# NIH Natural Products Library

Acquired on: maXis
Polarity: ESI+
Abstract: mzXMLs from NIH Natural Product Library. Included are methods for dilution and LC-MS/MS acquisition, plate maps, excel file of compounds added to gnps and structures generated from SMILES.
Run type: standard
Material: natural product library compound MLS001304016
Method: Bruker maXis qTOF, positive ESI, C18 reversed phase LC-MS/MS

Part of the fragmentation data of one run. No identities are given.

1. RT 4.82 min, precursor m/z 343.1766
>15%: 95.0868; 240.2341; 241.2412 | <15%: 99.0554; 105.0320; 111.9173; 183.1666; 225.9621; 267.1368; 284.1522

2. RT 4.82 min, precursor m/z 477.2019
>15%: 141.0644; 250.1755; 251.1816; 259.9255 | <15%: 139.9956; 164.9307; 201.0639; 224.9042; 231.0737; 294.3097

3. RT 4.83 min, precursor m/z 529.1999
>15%: 140.9203; 159.0942; 250.1837; 254.0867; 261.1173; 267.1140; 324.2411; 329.9680; 407.6612; 483.4080

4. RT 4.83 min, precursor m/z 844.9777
>15%: 135.0108; 146.0568; 160.0748; 187.0592; 230.1070; 285.1798; 394.1365; 455.1791; 573.2138; 652.1987

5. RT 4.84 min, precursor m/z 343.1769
>15%: 94.9625; 121.1256; 183.1725; 240.2310; 241.2292; 267.1301 | <15%: 96.9041; 123.1161; 151.0620; 170.9243

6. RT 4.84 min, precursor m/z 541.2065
>15%: 117.0943; 118.0698; 176.1389; 215.1388; 232.9106; 241.9386; 268.8994; 350.9118; 362.0344; 529.5349

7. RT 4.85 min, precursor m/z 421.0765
>15%: 111.0598; 174.0939; 179.1098; 185.0811; 187.0999; 200.1051; 227.0253; 243.1134; 244.1167; 254.1151

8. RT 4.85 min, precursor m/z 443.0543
>15%: 125.0961; 128.9655; 143.9943; 148.0779; 171.0752; 201.0976; 227.0762; 260.0698; 282.9087; 322.9985

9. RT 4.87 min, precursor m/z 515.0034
>15%: 146.0613; 186.0530; 195.0798; 201.1343; 204.0661; 211.1087; 215.0833; 224.0899; 247.1009; 513.3196

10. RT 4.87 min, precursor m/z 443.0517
>15%: 127.0918; 161.0986; 180.9952; 227.0769; 252.1170; 256.1146; 294.9312; 298.8715; 342.2455; 396.0509

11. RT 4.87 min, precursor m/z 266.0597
>15%: 137.0208; 161.0911; 168.0702; 169.0145; 174.8996; 183.0552; 184.0578; 222.0774; 226.0604; 252.0515

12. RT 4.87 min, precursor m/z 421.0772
>15%: 108.0787; 165.0610; 169.0844; 170.1275; 200.1088; 212.0932; 243.1127; 244.1243; 280.8803; 315.1559

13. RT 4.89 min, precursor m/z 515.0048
>15%: 146.0598; 147.0690; 158.0609; 162.0540; 173.0782; 175.0841; 195.0770; 203.1148; 223.0745; 230.0981

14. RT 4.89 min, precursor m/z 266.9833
>15%: 141.0596; 141.0832; 161.9815; 162.0777; 167.0563; 168.0695; 183.0521; 226.0601; 252.0525; 254.0579

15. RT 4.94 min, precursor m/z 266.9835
>15%: 109.9531; 155.0633; 159.9565; 168.0690; 183.0558; 224.0603; 226.0618; 252.0553; 253.0583; 254.0611

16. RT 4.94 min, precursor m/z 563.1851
>15%: 129.0515; 190.0545; 208.9342; 227.1304; 292.9046; 391.8993; 443.3087; 560.3120; 560.5711; 561.3607

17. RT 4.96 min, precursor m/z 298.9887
>15%: 165.0704; 170.0382; 181.0668; 182.0705; 186.9340; 187.9558; 190.1039; 226.0581; 227.0691; 228.0845

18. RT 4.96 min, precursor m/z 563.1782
>15%: 160.9043; 162.9481; 219.9030; 237.0603; 271.9893; 277.0975; 321.1949; 410.1081; 456.1775; 561.3611

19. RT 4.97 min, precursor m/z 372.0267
>15%: 100.1280; 159.0671; 174.0901; 181.0783; 185.0827; 189.0680; 198.0836; 226.0548; 284.1371; 302.0180

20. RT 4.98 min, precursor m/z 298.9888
>15%: 143.0824; 153.0680; 165.0708; 168.0559; 169.0622; 181.0640; 182.0643; 197.0607; 226.0602; 227.0669

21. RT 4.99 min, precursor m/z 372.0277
>15%: 111.0053; 116.0628; 130.0754; 158.0565; 174.0886; 213.0828; 215.1259; 241.0945; 284.1353; 285.1393

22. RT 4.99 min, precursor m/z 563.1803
>15%: 109.0326; 112.9598; 156.9450; 188.1031; 232.1306; 255.7421; 306.0921; 339.2440; 382.2471; 385.0227

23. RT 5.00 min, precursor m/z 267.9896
>15%: 120.9551; 134.0204; 141.0620; 160.9143; 168.0691; 182.2129; 183.0564; 184.0596; 252.0505; 253.0438

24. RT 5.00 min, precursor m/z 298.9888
>15%: 141.0694; 152.0603; 153.0723; 155.0840; 165.0676; 168.0513; 197.0586; 225.0558; 226.0628; 227.0685

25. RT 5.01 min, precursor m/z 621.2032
>15%: 165.9315; 227.1211; 250.1803; 307.2073; 325.1696; 402.4655; 418.8842; 541.1297; 544.8260; 611.8348

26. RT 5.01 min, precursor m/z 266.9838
>15%: 115.0572; 116.9199; 129.0468; 140.0567; 168.0686; 169.0844; 183.0567; 226.0643; 252.0528; 253.0528

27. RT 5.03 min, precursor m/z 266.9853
>15%: 132.0050; 137.0246; 168.0688; 169.0688; 170.0718; 183.0549; 184.0488; 184.0685; 252.0549; 252.0885

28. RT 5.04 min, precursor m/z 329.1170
>15%: 174.0845; 230.1093; 247.7402; 277.0508; 309.8606; 327.2041

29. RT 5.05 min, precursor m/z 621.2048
>15%: 171.1168; 183.1139; 209.0548; 218.9004; 260.2558; 368.1530; 371.2258; 488.4528; 535.5973; 600.3300

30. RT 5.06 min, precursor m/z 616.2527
>15%: 365.0358; 368.8598; 393.8911; 396.8314; 420.1967; 443.2997; 452.7784; 465.8431; 505.9419; 614.3430

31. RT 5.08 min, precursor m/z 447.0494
>15%: 174.0906; 215.1150; 241.0973; 284.1402; 285.1393; 312.1315; 313.1354 | <15%: 241.1437; 264.1402; 374.1899

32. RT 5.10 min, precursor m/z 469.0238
>15%: 181.0596; 227.0763; 245.1316; 251.8739; 257.1158; 288.1003; 336.1207; 386.0858; 407.0063; 454.1591

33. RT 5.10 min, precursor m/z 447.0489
>15%: 215.1176; 241.0982; 284.1390; 285.1407; 312.1327 | <15%: 174.0912; 198.0898; 213.1037; 313.1340; 374.1841

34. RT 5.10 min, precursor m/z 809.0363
>15%: 322.1872; 356.0797; 363.1715; 469.1852; 470.1881; 471.1803; 503.1081 | <15%: 243.8184; 361.2246; 573.8810

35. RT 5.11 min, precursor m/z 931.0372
>15%: 469.1842; 485.1568; 486.1560 | <15%: 293.8557; 371.0038; 454.2623; 487.1665; 617.7819; 683.1091; 872.0836

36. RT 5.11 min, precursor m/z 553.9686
>15%: 124.0875; 159.0390; 278.0988; 291.8972; 361.0695; 425.9160; 460.6603; 469.1801; 470.1964; 491.1755

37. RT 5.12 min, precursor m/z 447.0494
>15%: 215.1181; 241.0974; 284.1396; 285.1419; 312.1337 | <15%: 174.0912; 198.0913; 213.1020; 241.1304; 374.1849

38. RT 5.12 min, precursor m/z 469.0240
>15%: 243.0760; 243.1156; 244.1239; 252.0804; 292.0674; 304.8220; 361.2016; 362.3070; 454.1589; 455.1600

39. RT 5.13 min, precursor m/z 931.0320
>15%: 485.1555; 486.1627 | <15%: 258.8963; 319.1504; 395.9122; 404.0121; 459.6866; 469.1812; 487.1535; 489.1614

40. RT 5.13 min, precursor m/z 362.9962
>15%: 130.9985; 278.2945; 307.0593; 308.0591; 322.0476; 322.0781; 323.0663; 326.0423 | <15%: 313.1486

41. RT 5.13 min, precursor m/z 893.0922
>15%: 284.1383; 312.1339; 340.1275; 402.1816; 447.2003; 448.2062 | <15%: 285.1397; 313.1375; 375.1835; 403.1868

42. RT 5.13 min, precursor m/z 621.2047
>15%: 173.0829; 187.0808; 246.9765; 306.9388; 441.0650; 469.1814; 502.1261; 533.1590; 572.1940; 619.4055

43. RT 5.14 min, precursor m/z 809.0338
>15%: 469.1811; 470.1872 | <15%: 171.8309; 307.0537; 322.0770; 359.1883; 359.6751; 362.1327; 466.1784; 469.3336

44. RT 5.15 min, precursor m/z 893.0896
>15%: 284.1390; 312.1329; 313.1342; 340.1281; 374.1908; 402.1799; 447.2032; 448.2068 | <15%: 285.1387; 403.1837

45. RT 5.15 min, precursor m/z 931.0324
>15%: 469.1814; 485.1600; 486.1561; 487.1699 | <15%: 270.0984; 312.1294; 425.6569; 460.9718; 474.1664; 488.1656

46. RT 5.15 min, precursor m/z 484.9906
>15%: 158.0865; 238.0628; 243.1111; 252.0824; 282.0690; 301.0776; 317.0743; 364.1238; 466.1733; 475.1811

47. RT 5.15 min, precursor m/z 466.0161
>15%: 215.1179; 243.0794; 243.1130; 252.0863; 270.0838; 271.0954; 284.1374; 299.0693; 312.1266; 454.1579

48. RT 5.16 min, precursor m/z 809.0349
>15%: 185.1286; 273.3430; 300.0252; 300.1735; 307.0573; 322.0869; 469.1800; 470.1861; 506.1569; 531.1388

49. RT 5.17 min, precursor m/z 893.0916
>15%: 284.1380; 285.1418; 312.1338; 313.1374; 340.1279; 402.1797; 403.1855; 447.2007; 448.2079 | <15%: 264.1382

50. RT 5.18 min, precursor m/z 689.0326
>15%: 215.0076; 243.0723; 243.1116; 261.0847; 466.1752; 466.6761; 469.1851; 475.6849; 485.1644; 503.1546

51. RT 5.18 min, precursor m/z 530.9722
>15%: 135.0801; 277.0414; 291.1530; 295.0544; 327.0640; 469.1811; 470.1621; 485.1489; 503.1733; 529.3931

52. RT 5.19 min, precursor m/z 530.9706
>15%: 212.0441; 246.0143; 292.0775; 299.0645; 360.0892; 469.1820; 485.1479; 504.1511; 504.1785; 505.0789

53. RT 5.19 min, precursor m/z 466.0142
>15%: 217.0348; 218.1093; 243.1161; 264.0845; 285.1529; 311.0674; 377.1746; 391.3676; 402.1762; 402.2085

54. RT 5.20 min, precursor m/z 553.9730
>15%: 146.0602; 176.9535; 201.1627; 261.0016; 276.1838; 291.0749; 331.2310; 434.6560; 469.1777; 551.1180

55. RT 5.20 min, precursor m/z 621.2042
>15%: 135.0038; 173.0228; 176.0572; 371.1573; 374.9052; 434.9424; 470.2054; 574.1498; 619.4120; 619.4625

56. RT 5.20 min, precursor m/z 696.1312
>15%: 185.1450; 206.8938; 261.9445; 439.0196; 469.1871; 470.1885; 491.1624; 496.9976; 537.3220; 554.9025

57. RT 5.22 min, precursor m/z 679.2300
>15%: 315.1879; 332.8593; 371.1189; 374.1848; 408.8514; 427.2232; 483.9507; 552.4952; 587.9890; 659.0938

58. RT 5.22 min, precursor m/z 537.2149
>15%: 233.0292; 258.9477; 259.9287; 263.0247; 276.0449; 301.2195; 308.0368; 320.0793; 322.0617; 401.2236

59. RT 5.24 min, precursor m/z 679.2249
>15%: 319.9122; 338.7826; 358.0732; 381.9635; 389.2485; 392.9089; 407.6654; 478.8028; 638.2511; 677.6949

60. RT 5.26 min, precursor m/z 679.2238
>15%: 150.9741; 199.0762; 397.9469; 493.2202; 527.5129; 559.5068; 588.9887; 591.1207; 631.1959; 675.2875
